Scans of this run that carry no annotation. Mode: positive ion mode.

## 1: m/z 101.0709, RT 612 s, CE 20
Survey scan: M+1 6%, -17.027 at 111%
84.045 999

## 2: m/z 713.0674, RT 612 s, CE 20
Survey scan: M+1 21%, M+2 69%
555.056 77
554.059 140
553.060 84
552.063 133
551.065 86
503.050 93
501.055 329
499.058 424
497.061 255
450.048 64
448.053 281
447.053 77
446.055 550
445.059 86
444.057 340
442.060 61
395.048 141
393.052 357
392.053 98
391.055 328
389.056 86
342.045 240
341.046 58
340.047 922
339.050 106
338.051 999
336.053 344
287.044 91
285.047 195
283.049 71
181.037 84
179.040 255
177.043 314
88.064 109
73.034 65
71.037 148

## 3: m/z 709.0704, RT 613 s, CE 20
553.056 67
552.061 130
551.061 99
550.065 61
501.056 66
499.058 301
498.059 37
497.062 335
495.066 141
448.052 58
446.054 270
445.058 75
444.058 398
443.057 31
442.061 183
393.051 186
392.054 45
391.054 278
390.055 41
389.057 152
342.046 34
340.047 359
339.050 50
338.050 999
337.052 44
336.053 603
287.043 36
285.046 86
283.049 97
179.040 153
177.042 297
88.064 80
71.037 112

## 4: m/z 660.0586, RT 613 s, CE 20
340.051 999

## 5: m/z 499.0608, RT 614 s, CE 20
497.344 999
496.341 512

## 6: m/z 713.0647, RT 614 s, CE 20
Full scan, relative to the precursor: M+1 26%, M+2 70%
555.055 130
554.059 255
553.061 294
552.061 360
551.064 196
550.064 80
503.052 147
501.054 390
499.057 594
497.061 315
450.049 67
448.051 345
447.053 83
446.055 600
445.056 103
444.058 385
395.048 165
393.052 449
392.053 90
391.054 380
389.058 72
342.045 240
340.048 761
339.049 103
338.050 999
336.054 271
287.043 78
285.047 175
283.049 73
181.037 229
179.040 840
177.043 917
90.060 72
88.064 232
73.034 104
71.037 291

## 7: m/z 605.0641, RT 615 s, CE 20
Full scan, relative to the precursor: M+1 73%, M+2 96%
338.054 999

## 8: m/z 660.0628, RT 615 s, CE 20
340.045 827
338.048 999

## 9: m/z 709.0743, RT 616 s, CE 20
554.063 33
553.059 95
552.062 153
551.066 148
550.066 87
501.057 106
499.058 361
498.059 49
497.062 437
495.066 181
448.051 54
447.055 32
446.056 355
445.058 103
444.057 486
443.062 43
442.061 196
395.048 32
393.052 215
392.054 75
391.054 419
390.056 55
389.058 203
342.045 57
340.048 421
339.049 76
338.051 999
337.053 58
336.054 619
285.048 125
283.050 95
181.036 32
179.040 275
177.042 422
88.064 106
71.037 152

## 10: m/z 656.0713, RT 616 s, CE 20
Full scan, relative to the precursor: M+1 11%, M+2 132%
338.050 999

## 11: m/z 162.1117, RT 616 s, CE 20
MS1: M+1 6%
162.112 999

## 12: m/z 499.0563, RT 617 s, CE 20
496.343 672
338.049 753
179.040 909
177.043 999

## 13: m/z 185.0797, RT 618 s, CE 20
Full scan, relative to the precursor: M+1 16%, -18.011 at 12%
121.065 999

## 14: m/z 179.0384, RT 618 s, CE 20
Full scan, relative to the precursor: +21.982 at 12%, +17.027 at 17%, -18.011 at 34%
85.028 999
69.034 618

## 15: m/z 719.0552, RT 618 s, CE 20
557.056 59
556.055 134
555.060 93
507.047 45
505.050 245
504.054 42
503.052 443
501.054 310
499.059 59
452.047 140
450.049 345
449.051 90
448.051 497
447.051 65
446.056 201
397.046 165
395.048 317
394.048 50
393.052 234
391.057 47
346.038 41
344.042 371
343.043 64
342.045 988
341.046 69
340.047 999
338.050 325
289.040 94
287.043 157
285.047 71
181.037 172
179.040 264
177.043 92
90.062 46
73.033 51
71.037 79

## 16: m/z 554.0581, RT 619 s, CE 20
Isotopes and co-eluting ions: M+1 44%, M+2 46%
446.052 260
393.054 257
342.044 425
341.043 195
340.047 901
339.050 601
338.051 999
336.054 259
287.046 204
285.046 249
179.040 437
177.042 460
71.037 368

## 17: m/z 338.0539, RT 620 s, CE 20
179.038 802
177.044 812
71.037 999

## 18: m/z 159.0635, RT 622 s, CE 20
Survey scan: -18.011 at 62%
113.070 336
113.059 412
95.049 375
71.049 440
70.065 999
67.053 322

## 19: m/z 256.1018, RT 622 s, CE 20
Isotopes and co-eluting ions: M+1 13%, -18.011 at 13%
127.050 166
81.045 50
76.039 999

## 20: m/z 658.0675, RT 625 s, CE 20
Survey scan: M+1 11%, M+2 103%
338.052 999

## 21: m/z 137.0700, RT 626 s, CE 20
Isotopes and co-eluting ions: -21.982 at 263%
137.070 999
94.065 541

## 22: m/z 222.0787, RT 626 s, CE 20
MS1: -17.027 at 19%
145.048 781
139.075 738
85.028 999

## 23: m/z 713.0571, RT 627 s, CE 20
555.060 85
554.059 144
553.060 145
552.062 159
551.065 81
503.054 91
501.054 315
499.059 461
497.061 215
450.050 62
448.051 262
447.051 69
446.055 495
445.056 113
444.057 336
442.061 62
395.048 147
394.048 59
393.052 364
392.054 82
391.054 365
389.058 63
342.045 225
340.047 802
339.050 100
338.051 999
337.054 54
336.053 313
287.045 83
285.047 111
283.050 52
181.037 111
179.040 381
177.043 362
88.064 103
71.037 152

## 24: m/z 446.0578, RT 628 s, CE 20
177.042 999

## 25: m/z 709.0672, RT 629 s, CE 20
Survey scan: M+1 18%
554.059 38
553.059 82
552.065 149
551.062 115
550.065 59
501.054 109
499.058 337
497.060 342
495.065 140
472.559 32
471.559 32
448.053 72
447.053 37
446.052 289
445.055 88
444.057 428
442.060 199
393.052 197
392.053 55
391.054 311
390.055 60
389.058 155
342.045 43
340.047 397
339.050 72
338.050 999
337.051 74
336.053 666
287.044 40
285.046 148
283.050 109
179.040 212
177.042 365
88.064 88
71.037 148

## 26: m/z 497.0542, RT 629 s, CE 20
184.071 637
177.043 633
104.107 999

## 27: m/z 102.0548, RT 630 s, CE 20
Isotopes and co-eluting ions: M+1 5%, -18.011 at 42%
84.044 999

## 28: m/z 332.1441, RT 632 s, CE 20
332.147 370
288.154 999

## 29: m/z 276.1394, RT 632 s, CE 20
262.131 762
148.059 999

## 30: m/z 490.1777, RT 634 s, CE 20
148.059 999

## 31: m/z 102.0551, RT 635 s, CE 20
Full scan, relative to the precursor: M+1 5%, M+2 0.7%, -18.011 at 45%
84.045 999

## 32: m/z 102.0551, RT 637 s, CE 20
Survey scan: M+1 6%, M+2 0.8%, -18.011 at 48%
84.045 999

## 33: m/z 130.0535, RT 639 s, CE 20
113.081 44
88.087 117
85.050 143
84.044 999
74.023 59
71.061 346
68.025 54

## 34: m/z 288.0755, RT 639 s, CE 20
168.032 138
126.021 336
106.050 999

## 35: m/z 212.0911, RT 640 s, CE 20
212.095 999
123.011 213
106.050 968
90.091 129
88.040 127
72.081 101

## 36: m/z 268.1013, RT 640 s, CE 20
212.095 426
106.050 999

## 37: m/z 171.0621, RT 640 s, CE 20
124.087 999
109.076 92
97.075 92
96.068 161
83.060 125
68.050 67

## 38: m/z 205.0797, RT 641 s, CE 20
85.029 999

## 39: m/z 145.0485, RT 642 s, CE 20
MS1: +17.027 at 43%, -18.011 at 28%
130.049 117
102.055 213
85.028 43
84.044 999

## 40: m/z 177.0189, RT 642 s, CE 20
159.075 326
118.086 92
116.071 71
114.055 73
113.071 322
88.039 117
85.029 75
74.024 63
70.065 999

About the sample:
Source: Homo sapiens
MS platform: Bruker Impact II QqTOF
This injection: clinical group: compensated NAFLD-related cirrhosis; method: HILIC; SeQuant ZIC-pHILIC Column; Bruker Impact II QqTOF; material: serum; chromatography: HILIC; SeQuant ZIC-pHILIC Column
Study: Cirrhosis-related metabolomics study
Accession: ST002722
